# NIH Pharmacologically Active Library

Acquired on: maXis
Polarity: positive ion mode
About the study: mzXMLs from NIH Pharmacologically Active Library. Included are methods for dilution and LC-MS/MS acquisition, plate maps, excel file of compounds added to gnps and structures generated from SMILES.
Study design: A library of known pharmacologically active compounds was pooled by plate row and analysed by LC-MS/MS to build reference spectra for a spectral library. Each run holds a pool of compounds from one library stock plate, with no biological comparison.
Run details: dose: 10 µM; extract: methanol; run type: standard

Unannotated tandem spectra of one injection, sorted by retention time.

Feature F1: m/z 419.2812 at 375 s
mz <- c(419.2756, 264.9499, 393.1935, 171.0600, 356.3436, 373.1470, 120.0559, 294.1570, 107.9744, 271.0819, 291.0216, 347.8550, 238.1532, 308.2350)
I <- c(100, 22, 20, 19, 18, 17, 16, 16, 15, 15, 14, 14, 13, 13)

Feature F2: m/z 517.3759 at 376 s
mz <- c(517.3713, 350.2014, 168.0651, 210.1196, 415.0289, 224.1093, 304.1397, 113.1007, 201.1075, 301.1413, 136.0315, 302.1403, 393.1622, 279.0402)
I <- c(100, 11, 6, 6, 6, 6, 6, 5, 5, 5, 5, 5, 5, 5)

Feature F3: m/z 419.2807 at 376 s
mz <- c(293.1328, 187.2184, 245.1018, 197.0805, 120.0844, 374.2745, 372.1291, 249.1629, 98.0351, 168.0730, 302.0365, 246.0249, 362.2630, 348.8433)
I <- c(100, 80, 78, 74, 71, 69, 66, 58, 56, 55, 55, 53, 51, 49)

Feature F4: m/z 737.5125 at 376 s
mz <- c(282.8766, 148.9524, 493.2828, 381.4045, 165.1263, 351.2749, 647.6937, 329.1093, 175.0248, 260.9578, 503.1895, 281.3322, 227.1286, 508.7183)
I <- c(100, 98, 96, 91, 90, 88, 83, 81, 78, 78, 78, 76, 72, 72)

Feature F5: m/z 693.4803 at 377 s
mz <- c(693.4771, 623.7830, 371.1776, 191.0668, 212.0424, 226.9577, 213.9683, 409.7625, 155.0671, 341.8052, 628.0701, 304.0599, 340.3239, 380.1461)
I <- c(100, 9, 8, 8, 7, 7, 7, 6, 6, 6, 6, 6, 6, 6)

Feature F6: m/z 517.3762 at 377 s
mz <- c(517.3719, 485.3055, 115.0180, 420.0310, 226.9576, 329.6980, 349.2076, 379.7969, 278.9305, 284.2607, 459.2356, 515.7813, 511.1046, 230.0504)
I <- c(100, 19, 16, 16, 15, 15, 15, 15, 13, 13, 13, 12, 12, 12)

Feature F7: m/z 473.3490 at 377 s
mz <- c(473.3420, 132.0796, 444.8782, 338.0439, 297.0521, 351.1443, 471.3549, 289.1302, 114.0913, 186.1008, 371.0509, 389.0451, 195.9616, 196.9855)
I <- c(100, 9, 9, 8, 8, 8, 8, 8, 7, 7, 7, 7, 7, 7)

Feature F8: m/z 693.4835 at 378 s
mz <- c(685.6246, 499.7353, 129.9949, 342.3536, 350.2721, 424.9400, 513.2938, 462.8467, 189.0747, 265.1865, 567.2974, 591.7504, 321.8133, 641.4179)
I <- c(100, 76, 74, 65, 65, 65, 65, 62, 59, 59, 59, 59, 57, 57)

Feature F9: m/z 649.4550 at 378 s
mz <- c(649.4491, 157.1185, 133.0902, 331.2176, 162.9240, 244.0279, 586.7886, 184.9703, 387.0417, 620.5659, 214.9767, 516.1972, 519.7394, 637.0200)
I <- c(100, 10, 9, 9, 8, 8, 8, 7, 7, 7, 7, 7, 7, 7)

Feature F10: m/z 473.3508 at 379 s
mz <- c(473.3443, 214.1573, 182.1174, 291.8506, 288.8898, 304.8340, 305.0842, 271.0490, 284.1599, 403.2175, 227.8789, 290.0547, 383.1903, 200.0024)
I <- c(100, 18, 16, 14, 13, 13, 13, 13, 13, 12, 11, 11, 11, 11)

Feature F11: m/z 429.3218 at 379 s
mz <- c(429.3167, 189.1238, 310.1948, 158.1028, 233.1153, 244.1334, 279.2794, 311.7496, 371.1657, 194.0798, 339.2156, 123.1173, 166.9676, 175.1484)
I <- c(100, 23, 21, 19, 19, 18, 18, 17, 17, 17, 17, 16, 16, 15)

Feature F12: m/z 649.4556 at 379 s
mz <- c(368.3642, 339.1570, 427.1663, 302.0431, 579.1619, 450.9602, 350.2793, 282.1571, 318.3414, 335.8444, 362.3801, 515.3109, 644.1049, 175.0351)
I <- c(100, 95, 89, 86, 86, 82, 81, 79, 77, 77, 74, 74, 74, 70)

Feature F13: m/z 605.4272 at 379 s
mz <- c(137.0127, 192.9585, 468.3175, 352.1816, 525.8597, 309.1336, 481.7776, 300.9165, 361.9596, 289.1808, 330.9167, 371.7833, 426.9031, 520.6196)
I <- c(100, 91, 89, 88, 88, 74, 74, 70, 70, 68, 68, 68, 67, 67)

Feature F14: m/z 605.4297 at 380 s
mz <- c(320.8356, 158.9674, 485.6955, 155.0694, 344.0421, 161.0166, 156.9463, 193.1023, 292.2962, 456.9011, 423.3248, 597.7250, 348.6609, 469.2484)
I <- c(100, 87, 87, 81, 77, 76, 74, 74, 72, 72, 68, 68, 66, 64)

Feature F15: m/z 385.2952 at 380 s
mz <- c(385.2896, 368.1657, 255.1516, 285.2009, 324.2276, 160.9938, 298.2056, 119.0874, 258.1040, 150.0912, 256.1540, 275.1439, 176.1164, 177.0076)
I <- c(100, 31, 30, 27, 27, 25, 23, 22, 21, 20, 17, 15, 15, 15)

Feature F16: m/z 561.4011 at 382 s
mz <- c(561.3962, 539.3220, 324.3245, 451.2056, 407.2120, 311.0262, 210.0790, 521.3739, 338.2377, 301.2102, 295.1888, 340.1732, 354.1716, 161.0217)
I <- c(100, 11, 10, 10, 9, 9, 9, 9, 8, 8, 8, 8, 8, 7)

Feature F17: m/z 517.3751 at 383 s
mz <- c(227.1917, 211.8686, 149.0545, 262.8292, 118.9421, 369.2437, 223.1033, 289.1507, 406.2690, 94.0660, 102.0904, 316.9938, 411.2829, 155.0572)
I <- c(100, 96, 93, 93, 71, 71, 70, 70, 70, 68, 64, 64, 64, 62)

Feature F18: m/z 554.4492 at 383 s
mz <- c(340.3159, 283.2636, 341.3258, 123.1129, 186.1198, 384.1770, 243.0807, 124.1221, 351.8945, 269.8154, 102.0542, 166.9446, 323.2396, 302.9123)
I <- c(100, 49, 37, 34, 25, 22, 21, 20, 19, 19, 18, 18, 18, 17)

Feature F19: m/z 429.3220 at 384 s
mz <- c(429.3174, 299.9923, 228.0805, 99.0804, 224.8637, 129.0482, 269.0183, 137.0128, 148.9962, 157.0013, 284.8484, 115.0329, 337.2029, 311.2968)
I <- c(100, 20, 17, 17, 17, 17, 17, 15, 15, 15, 15, 14, 14, 13)

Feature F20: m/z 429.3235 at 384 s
mz <- c(429.3185, 230.2016, 387.3044, 96.0920, 411.2386, 354.8878, 307.1915, 162.9571, 264.2833, 226.1101, 271.9973, 330.2152, 128.1387, 155.0498)
I <- c(100, 10, 9, 8, 8, 8, 7, 7, 7, 7, 7, 7, 6, 6)

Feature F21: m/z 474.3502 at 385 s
mz <- c(474.3484, 313.2148, 234.8693, 331.1200, 129.1297, 447.2114, 209.8371, 147.1097, 299.7960, 224.9116, 252.0870, 426.3036, 421.7094, 307.1008)
I <- c(100, 41, 40, 37, 35, 35, 34, 34, 34, 33, 31, 31, 30, 30)

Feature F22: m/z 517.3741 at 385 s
mz <- c(517.3697, 447.2998, 106.0638, 408.1247, 146.0976, 297.2479, 207.0670, 235.8586, 407.1362, 109.1025, 131.0888, 287.9067, 489.2379, 510.2730)
I <- c(100, 32, 31, 30, 29, 29, 28, 28, 28, 27, 27, 26, 23, 22)

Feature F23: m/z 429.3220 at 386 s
mz <- c(429.3187, 307.2260, 371.0010, 327.1730, 172.0776, 301.1238, 329.9979, 101.9496, 214.1574, 426.4030, 181.0608, 106.0596, 158.9699, 239.1217)
I <- c(100, 23, 22, 22, 22, 21, 21, 20, 20, 20, 20, 19, 19, 18)

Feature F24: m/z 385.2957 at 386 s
mz <- c(385.2924, 158.9825, 309.1949, 100.1171, 154.0723, 218.8871, 268.2744, 59.9482, 150.0425, 271.8099, 304.9418, 196.1009, 288.1259, 188.9077)
I <- c(100, 19, 18, 14, 14, 13, 12, 12, 12, 11, 11, 11, 11, 10)

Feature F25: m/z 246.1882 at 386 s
mz <- c(230.1544, 246.1861, 231.1605, 216.1390, 215.1311, 214.1279, 232.1642, 217.1431, 200.1108, 221.1055, 125.9424, 179.9297, 50.9564, 122.9959)
I <- c(100, 75, 31, 14, 13, 10, 8, 7, 7, 6, 5, 5, 5, 5)

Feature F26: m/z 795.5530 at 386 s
mz <- c(795.5421, 349.8289, 439.3332, 244.0496, 744.8485, 233.0364, 583.2839, 242.9222, 107.9785, 793.5206, 368.0168, 732.8333, 358.8351, 399.1356)
I <- c(100, 18, 16, 14, 14, 13, 13, 12, 12, 12, 12, 12, 11, 11)

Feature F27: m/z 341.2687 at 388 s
mz <- c(324.1272, 208.1219, 95.9866, 331.2064, 270.9048, 223.0288, 322.1988, 325.1421, 213.0258, 198.1359, 309.1021, 250.0840, 223.8231, 290.3293)
I <- c(100, 72, 65, 57, 56, 53, 49, 44, 43, 42, 36, 29, 25, 25)

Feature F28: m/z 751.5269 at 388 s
mz <- c(647.7538, 98.9159, 358.8047, 583.2211, 364.3035, 709.3288, 422.3425, 207.1010, 133.9870, 547.0636, 248.9710, 340.8561, 477.2711, 688.2791)
I <- c(100, 88, 85, 83, 80, 80, 73, 70, 68, 68, 65, 65, 65, 65)

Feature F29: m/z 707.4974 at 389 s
mz <- c(262.9547, 425.9536, 414.0518, 423.0176, 197.1082, 208.8576, 391.2265, 491.3039, 539.5344, 705.9245, 154.2031, 273.0284, 663.4595, 366.1329)
I <- c(100, 82, 79, 70, 66, 63, 63, 61, 61, 61, 60, 60, 60, 57)

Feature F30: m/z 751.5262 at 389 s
mz <- c(375.1718, 205.0183, 693.3585, 710.3734, 531.0754, 713.9106, 309.2070, 328.9320, 377.1829, 472.8421, 580.7148, 552.2055, 182.0395, 711.3768)
I <- c(100, 88, 78, 78, 73, 72, 68, 68, 68, 68, 68, 67, 65, 65)

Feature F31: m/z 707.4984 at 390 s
mz <- c(707.4927, 358.1828, 402.8936, 703.7842, 365.2042, 450.7022, 491.7317, 107.9681, 381.8627, 432.3565, 455.8166, 478.1584, 495.2688, 508.2194)
I <- c(100, 29, 25, 25, 22, 21, 20, 19, 18, 17, 17, 17, 17, 17)

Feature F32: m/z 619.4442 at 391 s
mz <- c(342.2721, 163.1321, 168.0623, 355.1233, 187.1064, 449.5368, 343.1785, 442.8398, 518.9540, 509.8179, 297.0551, 591.2269, 617.3021, 311.6932)
I <- c(100, 93, 85, 85, 84, 82, 77, 77, 74, 72, 69, 69, 69, 66)

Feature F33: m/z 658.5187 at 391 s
mz <- c(177.1081, 521.8780, 407.7942, 295.0210, 133.0898, 236.8985, 495.6764, 133.1291, 587.4389, 301.1443, 237.1038, 524.2358, 497.9210, 476.1194)
I <- c(100, 95, 89, 86, 70, 68, 67, 65, 65, 63, 61, 61, 58, 56)

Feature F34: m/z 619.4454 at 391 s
mz <- c(437.2358, 63.9007, 226.9155, 341.1244, 250.1878, 236.8771, 319.2475, 321.9808, 582.8126, 166.0661, 453.8769, 232.0568, 586.3205, 133.0832)
I <- c(100, 50, 48, 47, 46, 45, 45, 45, 43, 42, 42, 40, 40, 39)

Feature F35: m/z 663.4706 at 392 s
mz <- c(663.4630, 220.9175, 282.9667, 128.9513, 390.3373, 184.0779, 226.0678, 381.2874, 551.3126, 263.9335, 382.7929, 351.2894, 482.2975, 656.4395)
I <- c(100, 11, 11, 11, 10, 10, 10, 10, 10, 10, 9, 9, 9, 9)

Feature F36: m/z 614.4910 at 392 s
mz <- c(133.0855, 577.8865, 185.0053, 281.2451, 543.3968, 236.1520, 115.0712, 592.0355, 487.3459, 163.0077, 450.0983, 395.8380, 219.0990, 218.0926)
I <- c(100, 78, 73, 69, 69, 67, 63, 59, 58, 56, 55, 54, 53, 51)

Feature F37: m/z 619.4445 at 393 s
mz <- c(619.4366, 322.2726, 380.8134, 372.9084, 116.1219, 323.2617, 527.5313, 263.0031, 163.1079, 249.1249, 360.4201, 193.0801, 361.1594, 165.0799)
I <- c(100, 23, 12, 8, 8, 8, 8, 8, 7, 7, 7, 6, 6, 6)

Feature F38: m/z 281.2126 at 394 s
mz <- c(149.0208, 222.1290, 109.0732, 174.8982, 209.1108, 109.1002, 145.8280, 279.1995, 194.9097, 107.0868, 220.1165, 248.0925, 190.0857)
I <- c(100, 37, 30, 30, 29, 28, 28, 26, 24, 23, 23, 19, 17)

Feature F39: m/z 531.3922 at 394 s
mz <- c(531.3843, 266.9101, 219.0549, 122.0684, 219.9306, 417.2006, 355.9528, 183.0614, 390.3964, 296.8324, 349.1838, 84.1188, 177.0950, 258.0336)
I <- c(100, 4, 4, 4, 4, 4, 4, 4, 3, 3, 3, 3, 3, 3)

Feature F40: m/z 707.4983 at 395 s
mz <- c(280.0515, 705.4695, 309.1931, 308.9097, 584.1925, 217.0828, 237.0518, 440.1678, 669.6874, 689.0209, 536.2572, 605.8295, 618.7570, 683.3433)
I <- c(100, 85, 81, 80, 80, 72, 70, 70, 69, 69, 67, 67, 65, 65)

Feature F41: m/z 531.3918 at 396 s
mz <- c(531.3847, 349.1824, 363.9165, 377.0211, 107.0726, 447.2238, 123.1196, 256.2562, 401.6528, 529.0919, 204.0650, 429.3043, 372.4363, 478.4507)
I <- c(100, 7, 5, 4, 4, 4, 4, 4, 4, 4, 4, 4, 3, 3)

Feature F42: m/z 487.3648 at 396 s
mz <- c(487.3609, 207.1270, 239.1527, 300.0992, 332.9113, 282.1741, 359.7369, 412.2198, 457.1908, 125.1330, 386.9439, 136.9383, 271.1345, 340.2101)
I <- c(100, 8, 7, 7, 7, 6, 6, 6, 6, 6, 6, 6, 6, 6)

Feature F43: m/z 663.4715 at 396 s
mz <- c(377.1602, 239.1065, 383.1461, 575.2655, 607.3996, 551.3179, 608.8270, 150.9753, 546.1336, 607.3828, 640.7327, 661.4215, 230.0444, 278.2396)
I <- c(100, 85, 85, 79, 77, 71, 69, 65, 65, 65, 62, 62, 60, 57)

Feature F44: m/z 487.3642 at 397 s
mz <- c(487.3613, 143.0844, 305.0496, 336.8519, 117.0029, 250.8306, 272.9168, 371.1658, 305.1469, 330.2365, 101.0053, 311.3387, 179.0338, 130.1697)
I <- c(100, 10, 9, 9, 9, 9, 9, 9, 9, 9, 8, 8, 8, 8)

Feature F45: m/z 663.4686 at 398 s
mz <- c(661.4160, 663.4669, 495.2645, 374.2897, 527.3351, 495.1231, 290.0378, 577.8553, 377.3262, 506.7582, 383.9466, 622.4908, 382.8827, 500.7812)
I <- c(100, 93, 90, 84, 75, 73, 67, 67, 66, 66, 64, 63, 60, 58)

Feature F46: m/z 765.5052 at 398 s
mz <- c(765.4966, 688.3160, 158.9674, 669.9504, 685.4583, 264.0436, 329.2535, 266.0493, 347.9775, 301.1342, 451.7596, 481.3018, 301.2274, 409.1622)
I <- c(100, 41, 39, 36, 35, 32, 32, 31, 31, 30, 29, 29, 27, 27)

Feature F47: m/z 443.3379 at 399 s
mz <- c(132.9501, 158.1004, 399.2231, 213.8576, 416.4368, 245.3073, 284.1298, 163.1450, 385.1526, 286.8200, 406.1645, 176.9971, 261.1355, 259.8176)
I <- c(100, 96, 89, 87, 84, 82, 78, 76, 76, 75, 75, 73, 69, 65)

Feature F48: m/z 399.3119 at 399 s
mz <- c(399.3079, 219.0962, 281.0818, 149.0568, 221.0478, 198.0567, 109.1022, 240.0182, 263.8496, 295.2025, 326.7844, 217.1005, 135.1160, 209.1368)
I <- c(100, 18, 18, 17, 17, 16, 15, 14, 14, 14, 13, 12, 12, 12)

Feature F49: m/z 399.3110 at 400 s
mz <- c(399.3101, 121.0984, 344.6922, 295.0385, 296.1368, 166.9805, 114.1296, 256.1300, 284.1969, 346.8276, 144.0837, 176.0821, 218.1927, 301.1377)
I <- c(100, 27, 21, 17, 16, 15, 15, 14, 14, 14, 14, 14, 14, 13)

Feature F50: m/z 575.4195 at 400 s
mz <- c(575.4120, 254.2115, 491.9000, 387.1547, 293.9353, 108.0902, 193.1273, 189.0966, 194.8932, 413.7403, 151.9698, 535.4005, 345.8239, 485.3010)
I <- c(100, 16, 15, 14, 14, 13, 13, 13, 12, 12, 12, 11, 11, 10)

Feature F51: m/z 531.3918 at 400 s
mz <- c(531.3873, 267.0924, 258.0817, 233.1489, 474.4537, 347.1724, 155.0150, 250.1786, 322.0561, 433.9434, 343.2747, 302.0917, 349.1807, 204.9073)
I <- c(100, 8, 8, 7, 7, 7, 7, 7, 7, 7, 6, 6, 6, 6)

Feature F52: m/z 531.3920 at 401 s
mz <- c(531.3872, 262.1825, 123.1239, 171.0791, 182.0932, 132.0749, 111.0400, 463.1033, 312.1961, 244.0464, 230.9447, 245.9404, 151.9697, 222.9099)
I <- c(100, 11, 10, 10, 10, 10, 9, 9, 9, 9, 9, 9, 8, 8)

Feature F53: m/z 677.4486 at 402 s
mz <- c(677.4521, 274.8501, 84.9570, 512.0901, 311.1174, 648.6914, 446.2979, 482.7611, 311.8304, 608.4532, 325.0955, 329.2426, 282.7090, 373.7199)
I <- c(100, 38, 34, 34, 33, 30, 29, 28, 27, 27, 26, 26, 25, 25)

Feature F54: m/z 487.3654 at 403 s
mz <- c(487.3615, 250.1281, 203.1475, 467.4609, 384.3444, 279.9384, 369.1287, 485.3746, 107.9681, 287.8624, 434.2294, 383.1592, 212.0655, 219.1904)
I <- c(100, 12, 12, 12, 12, 12, 12, 11, 11, 11, 11, 10, 10, 9)

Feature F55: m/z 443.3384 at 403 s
mz <- c(443.3363, 397.2689, 194.0632, 250.8652, 209.0914, 277.7615, 230.0533, 274.0753, 357.1480, 395.2444, 395.0505, 202.1021, 292.1839, 396.1273)
I <- c(100, 8, 8, 8, 7, 7, 7, 7, 7, 6, 5, 5, 5, 5)

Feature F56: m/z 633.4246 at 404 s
mz <- c(633.4181, 379.1570, 347.1574, 363.9276, 547.8927, 117.0934, 309.1896, 184.1104, 319.2085, 588.4094, 96.0841, 256.2146, 629.8865, 631.3060)
I <- c(100, 17, 16, 15, 15, 15, 15, 14, 14, 14, 13, 13, 13, 13)

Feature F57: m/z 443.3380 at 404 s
mz <- c(95.0840, 237.0856, 424.1771, 244.1398, 225.1173, 324.1991, 194.0744, 253.0831, 277.9374, 340.3164, 147.1289, 229.0251, 385.1878, 227.8430)
I <- c(100, 86, 79, 75, 71, 70, 68, 64, 62, 62, 59, 59, 59, 57)

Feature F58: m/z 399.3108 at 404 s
mz <- c(399.3070, 223.1091, 390.2314, 397.3761, 305.1852, 294.2185, 109.0358, 396.3611, 155.0744, 44.9462, 185.1191, 316.9333, 207.0209, 279.8652)
I <- c(100, 16, 15, 15, 15, 14, 13, 13, 13, 12, 12, 12, 11, 11)

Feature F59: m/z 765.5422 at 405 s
mz <- c(765.5344, 763.8328, 84.0550, 546.1612, 273.1815, 151.0706, 226.9486, 301.1452, 637.5121, 133.9825, 305.2547, 166.1585, 320.1338, 524.0860)
I <- c(100, 15, 13, 13, 13, 12, 12, 12, 12, 11, 11, 11, 11, 10)

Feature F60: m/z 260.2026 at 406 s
mz <- c(244.1748, 176.8755, 235.1256, 133.1133, 220.9297, 245.1727, 258.1596, 194.7684, 64.0345, 243.1025, 195.1102, 246.1843, 174.0704, 230.1449)
I <- c(100, 92, 49, 48, 48, 48, 44, 38, 37, 34, 32, 29, 26, 26)

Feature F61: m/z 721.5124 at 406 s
mz <- c(721.5054, 689.8423, 719.5706, 685.4114, 278.1866, 408.8528, 520.1028, 601.0538, 451.7855, 145.0195, 117.0892, 405.3030, 371.1509, 325.8643)
I <- c(100, 15, 15, 13, 12, 11, 11, 11, 11, 10, 10, 10, 10, 10)

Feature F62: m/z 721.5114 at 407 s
mz <- c(721.5029, 531.2736, 717.5220, 285.1039, 263.8402, 703.4479, 717.8312, 137.1527, 384.1928, 602.9584, 583.6548, 436.9133, 374.3171, 321.9743)
I <- c(100, 13, 12, 12, 11, 11, 11, 11, 11, 10, 10, 10, 9, 9)

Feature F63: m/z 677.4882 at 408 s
mz <- c(677.4828, 375.0800, 237.8772, 291.2257, 230.9995, 401.7528, 383.1325, 560.9493, 385.1765, 287.8730, 360.2054, 459.8718, 675.4850, 496.2625)
I <- c(100, 7, 7, 7, 6, 6, 5, 5, 5, 5, 5, 5, 5, 5)

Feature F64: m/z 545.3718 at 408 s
mz <- c(545.3676, 68.0041, 244.8403, 187.1178, 111.0381, 542.3498, 267.1512, 63.9501, 184.8892, 476.2985, 316.2620, 149.0667, 109.0983, 321.9350)
I <- c(100, 18, 17, 17, 16, 16, 16, 15, 15, 15, 13, 13, 12, 12)

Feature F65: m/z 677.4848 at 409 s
mz <- c(677.4811, 129.9564, 177.1111, 122.0993, 479.4134, 450.3143, 645.5328, 481.3196, 496.8078, 661.4728, 134.0863, 217.9284, 675.8158, 425.8104)
I <- c(100, 6, 6, 6, 6, 6, 6, 5, 5, 5, 5, 5, 5, 5)

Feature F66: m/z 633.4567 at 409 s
mz <- c(633.4509, 408.4623, 525.0938, 273.2130, 374.8331, 230.0535, 274.9956, 301.2139, 342.0628, 387.2493, 319.3617, 232.0350, 506.6914, 568.8677)
I <- c(100, 8, 8, 7, 6, 6, 6, 6, 6, 6, 6, 5, 5, 5)

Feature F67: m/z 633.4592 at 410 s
mz <- c(633.4538, 437.2211, 132.9891, 158.9724, 552.3975, 232.0469, 285.0430, 543.0212, 359.2083, 511.9596, 299.1928, 314.9062, 426.9196, 351.8419)
I <- c(100, 5, 4, 4, 4, 4, 4, 4, 4, 4, 4, 4, 4, 4)

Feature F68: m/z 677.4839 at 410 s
mz <- c(677.4764, 374.2815, 347.8698, 369.8134, 339.1570, 583.0049, 315.1535, 418.9464, 208.0818, 345.2022, 615.0250, 217.1121, 226.0619, 333.6886)
I <- c(100, 14, 13, 13, 13, 13, 12, 12, 12, 12, 12, 11, 11, 10)

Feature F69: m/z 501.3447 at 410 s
mz <- c(501.3418, 246.0716, 163.1450, 110.1025, 337.1003, 300.8648, 498.2945, 361.2255, 376.2907, 145.1031, 158.9624, 478.2327, 259.1218, 340.8599)
I <- c(100, 25, 22, 22, 22, 21, 20, 19, 18, 17, 17, 17, 16, 16)

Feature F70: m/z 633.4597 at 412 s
mz <- c(413.2337, 483.7887, 329.2205, 219.1695, 511.2206, 335.2898, 631.4452, 158.9646, 210.0441, 598.9607, 349.0805, 592.4612, 207.1065, 294.9593)
I <- c(100, 100, 98, 96, 94, 87, 85, 83, 81, 81, 79, 79, 77, 77)

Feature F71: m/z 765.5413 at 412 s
mz <- c(765.5329, 137.1314, 228.1341, 412.2997, 388.0125, 144.0524, 542.2324, 163.0736, 226.9524, 538.1940, 698.7681, 763.6445, 482.3582, 555.8120)
I <- c(100, 37, 34, 34, 30, 30, 30, 29, 29, 27, 26, 26, 25, 25)

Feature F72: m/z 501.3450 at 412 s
mz <- c(479.2466, 175.0928, 226.9512, 313.1705, 366.1897, 485.3264, 107.0867, 223.1207, 249.1372, 256.8390, 220.9084, 184.8856, 241.0333, 347.2645)
I <- c(100, 93, 91, 91, 77, 77, 75, 75, 72, 72, 70, 68, 68, 68)

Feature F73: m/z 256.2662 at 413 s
mz <- c(192.8729, 235.1037, 139.1292, 172.1690, 223.1270, 184.1130, 185.1218, 116.1091, 156.1395, 97.9543, 236.1335, 160.1087, 197.0441, 116.0512)
I <- c(100, 97, 86, 86, 83, 77, 77, 75, 75, 74, 74, 69, 69, 66)

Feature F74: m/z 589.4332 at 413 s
mz <- c(115.0820, 561.3918, 248.1647, 445.8062, 132.0795, 227.1255, 359.2462, 455.1119, 479.2779, 467.7967, 578.2429, 204.0193, 277.1051, 325.8460)
I <- c(100, 97, 90, 79, 71, 67, 66, 66, 66, 64, 61, 59, 59, 59)

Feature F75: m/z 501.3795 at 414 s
mz <- c(501.3770, 483.9522, 232.0534, 129.9906, 305.1630, 442.4012, 286.1097, 225.2670, 247.2160, 249.8013, 411.9455, 239.1160, 160.1190, 189.1625)
I <- c(100, 11, 10, 10, 10, 9, 8, 8, 8, 8, 8, 8, 8, 8)

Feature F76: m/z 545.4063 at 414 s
mz <- c(545.4023, 505.3442, 354.2696, 349.1829, 507.3640, 186.0983, 476.1032, 410.1095, 481.2589, 281.1890, 287.1441, 320.9182, 437.7709, 513.3485)
I <- c(100, 14, 14, 14, 13, 13, 13, 12, 12, 12, 12, 11, 11, 11)

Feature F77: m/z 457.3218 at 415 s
mz <- c(415.8812, 324.2641, 186.1227, 384.3451, 177.0079, 251.0738, 179.0741, 180.1089, 261.1382, 95.0919, 204.1277, 167.0142, 93.0649, 161.1533)
I <- c(100, 94, 92, 87, 85, 85, 81, 81, 77, 74, 74, 72, 70, 70)

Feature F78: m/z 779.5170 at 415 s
mz <- c(779.5146, 479.3964, 575.0417, 615.1544, 374.7487, 763.3774, 146.0279, 465.9068, 266.8846, 326.8568, 219.1790, 373.7476, 647.4614, 397.1823)
I <- c(100, 21, 21, 20, 19, 19, 19, 19, 19, 18, 18, 18, 18, 17)

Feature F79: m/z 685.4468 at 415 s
mz <- c(353.2649, 356.3629, 315.1470, 318.1680, 194.1523, 359.2618, 355.2742, 123.1197, 190.8800, 261.9171, 683.4087, 354.0935, 353.4309, 370.2582)
I <- c(100, 25, 24, 19, 18, 18, 18, 17, 17, 17, 17, 16, 16, 16)

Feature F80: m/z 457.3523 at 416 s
mz <- c(457.3510, 150.1353, 262.1327, 163.0714, 186.0873, 313.1991, 194.1106, 279.1168, 333.2274, 389.2887, 260.8614, 297.2615, 299.9579, 95.0821)
I <- c(100, 10, 9, 9, 9, 9, 8, 8, 8, 8, 8, 8, 8, 8)

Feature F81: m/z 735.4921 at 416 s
mz <- c(735.4919, 463.7594, 535.3134, 185.1220, 542.7065, 443.4229, 175.0274, 387.1436, 652.3216, 477.0327, 585.4976, 302.0642, 462.7784, 733.4806)
I <- c(100, 14, 13, 13, 12, 11, 11, 11, 11, 10, 10, 10, 10, 9)

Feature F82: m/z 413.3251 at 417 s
mz <- c(413.3210, 195.1072, 217.0506, 102.0943, 235.8247, 148.1203, 382.9995, 178.0817, 202.0993, 345.1912, 123.1173, 177.1692, 363.0891, 141.0254)
I <- c(100, 23, 23, 21, 21, 21, 21, 21, 19, 18, 18, 18, 17, 17)

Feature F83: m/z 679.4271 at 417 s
mz <- c(679.4219, 677.4807, 677.4193, 590.5792, 298.0751, 61.0457, 490.2945, 483.2380, 301.1756, 558.2885, 636.6079, 575.7951, 401.2299, 287.1538)
I <- c(100, 31, 27, 24, 21, 20, 19, 17, 17, 17, 17, 16, 15, 15)

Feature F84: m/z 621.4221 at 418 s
mz <- c(619.3914, 335.8664, 441.0995, 618.9157, 167.0962, 353.3405, 576.8749, 335.1737, 522.1286, 205.1039, 181.0447, 195.0182, 353.2695, 483.6757)
I <- c(100, 66, 63, 58, 55, 54, 52, 49, 47, 46, 45, 45, 44, 44)

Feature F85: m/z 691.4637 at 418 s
mz <- c(691.4576, 645.4261, 622.4081, 219.1783, 233.1792, 663.4650, 89.9200, 139.0987, 510.8345, 680.4747, 297.0760, 458.2508, 671.4039, 367.2460)
I <- c(100, 22, 20, 19, 18, 18, 17, 17, 17, 17, 16, 16, 16, 16)

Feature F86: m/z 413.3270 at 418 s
mz <- c(413.3225, 194.0993, 97.9720, 175.1353, 294.9051, 340.1879, 160.9459, 190.9980, 373.2590, 121.9123, 93.0706, 130.0630, 344.1603, 181.1036)
I <- c(100, 23, 18, 15, 15, 14, 13, 13, 13, 13, 13, 13, 13, 12)

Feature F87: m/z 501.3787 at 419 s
mz <- c(501.3739, 95.0917, 204.7620, 320.1089, 164.9933, 186.8753, 440.1805, 111.1177, 329.6726, 143.0130, 414.4491, 465.2947, 389.1549, 110.0586)
I <- c(100, 19, 15, 15, 14, 14, 14, 13, 13, 12, 12, 11, 11, 11)

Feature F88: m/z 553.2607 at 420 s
mz <- c(553.2529, 522.6015, 162.9035, 285.0161, 219.1816, 292.2111, 360.4088, 306.0201, 182.0691, 311.2930, 153.0930, 299.9300, 409.1500, 232.8511)
I <- c(100, 22, 18, 17, 16, 16, 16, 15, 15, 15, 14, 14, 14, 14)

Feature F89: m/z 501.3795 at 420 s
mz <- c(501.3742, 194.0771, 400.8949, 313.1815, 285.2009, 254.2812, 258.1935, 249.8669, 328.7986, 471.3978, 129.9835, 190.1269, 340.2392, 249.7505)
I <- c(100, 7, 7, 6, 6, 6, 6, 6, 6, 6, 6, 6, 6, 5)

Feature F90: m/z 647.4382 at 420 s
mz <- c(647.4368, 149.9596, 245.1109, 166.8802, 404.7777, 175.9474, 314.2496, 259.1891, 291.1098, 473.0240, 522.7972, 296.1607, 419.9083, 220.9412)
I <- c(100, 26, 24, 23, 23, 23, 21, 21, 20, 20, 20, 20, 20, 19)

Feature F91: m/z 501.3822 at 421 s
mz <- c(501.3760, 171.0555, 97.1031, 140.0650, 184.8347, 486.4059, 499.3672, 435.4450, 249.0525, 154.1017, 222.1527, 177.1055, 441.2914, 230.0531)
I <- c(100, 13, 13, 13, 12, 12, 12, 12, 12, 11, 11, 10, 10, 10)
